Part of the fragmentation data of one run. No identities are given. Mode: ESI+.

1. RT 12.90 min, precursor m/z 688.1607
128.954,25 147.066,164 149.045,265 207.032,57 221.084,113 223.064,319 225.043,79 239.095,24 266.999,54 281.051,339 285.007,41 297.081,26 299.062,140 326.966,155 341.018,169 344.976,101 355.070,256 357.047,42 359.028,67 400.984,1000 415.036,511 418.994,167 460.952,215 475.002,187 489.055,249 549.021,64 670.428,22

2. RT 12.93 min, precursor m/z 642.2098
147.066,20 149.044,46 207.031,37 221.085,71 223.064,154 225.042,33 237.079,466 266.999,156 281.051,278 285.009,178 297.081,25 299.062,143 311.099,32 341.018,230 355.070,1000 359.028,86 371.099,51 415.037,31 429.089,52

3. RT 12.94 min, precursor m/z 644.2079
223.035,99 224.193,25 225.002,42 355.032,134 356.063,81 357.003,182 371.056,159 372.062,106 373.033,326 445.080,67 446.150,71 447.048,172 579.073,61 592.945,26 594.363,153 595.103,1000 609.158,166

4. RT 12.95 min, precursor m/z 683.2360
199.037,40 225.193,47 367.279,41 381.234,67 401.144,47 414.836,70 442.391,49 461.069,218 523.030,49 567.501,35 577.621,34 585.394,91 591.050,71 594.893,1000 596.098,61 597.840,245 598.989,58 606.833,44 609.115,83 613.333,89 622.717,49 623.389,499 624.168,161 625.461,272 626.449,36 639.168,111 642.004,79 643.443,39 645.440,35 646.795,106 647.430,39 664.476,97 665.626,184 666.582,56 673.881,72 674.532,68

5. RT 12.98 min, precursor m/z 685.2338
302.076,156 309.158,105 327.109,68 355.010,87 363.403,95 415.326,93 429.077,119 430.174,153 439.351,226 483.283,117 509.354,55 511.279,105 540.930,122 542.167,68 553.226,102 560.764,92 561.469,75 570.344,312 591.336,132 596.095,175 597.136,391 598.101,112 599.911,98 601.499,76 606.536,55 611.035,129 613.110,105 617.338,59 622.777,139 623.392,69 625.285,255 626.726,243 627.738,146 641.067,311 667.525,1000 668.412,128

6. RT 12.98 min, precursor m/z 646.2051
223.102,33 224.115,35 224.999,42 355.117,29 356.182,41 357.072,151 358.095,51 359.054,78 371.223,45 372.225,60 373.061,202 374.099,87 375.151,171 446.976,112 448.068,71 449.083,120 581.120,62 595.478,56 597.000,1000 611.032,172

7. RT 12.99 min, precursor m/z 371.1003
149.045,76 266.999,975 268.978,51 281.051,140 285.010,990 299.062,56 339.039,47 355.070,1000

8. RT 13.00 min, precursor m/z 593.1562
280.991,24 355.021,1000 371.061,115 576.981,111

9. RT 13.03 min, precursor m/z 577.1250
128.955,20 147.065,308 149.045,476 167.055,33 207.033,34 221.084,1000 225.043,59 239.095,186 266.999,229 281.051,603 285.010,204 299.062,260 326.966,196 344.977,94 355.070,575 400.984,612 415.036,187 418.996,99

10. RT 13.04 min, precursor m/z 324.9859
309.962,8 324.986,1000

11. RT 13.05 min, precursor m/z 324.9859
123.066,47 139.168,57 165.026,24 195.238,36 223.225,38 233.251,56 242.127,24 252.229,24 253.299,146 269.286,39 271.261,1000 279.185,57 282.078,42 289.204,43 307.242,186 308.245,34

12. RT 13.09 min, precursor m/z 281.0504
105.051,24 123.148,31 135.056,20 149.062,70 150.091,93 151.182,34 156.119,22 179.224,32 182.112,24 184.239,54 189.131,23 196.182,28 205.095,103 206.129,231 207.124,269 221.133,53 235.219,33 245.268,371 263.176,1000 264.250,310 267.108,29

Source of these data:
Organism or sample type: Homo sapiens
Material: plasma
Extract: modified Folch chloroform/methanol
Method: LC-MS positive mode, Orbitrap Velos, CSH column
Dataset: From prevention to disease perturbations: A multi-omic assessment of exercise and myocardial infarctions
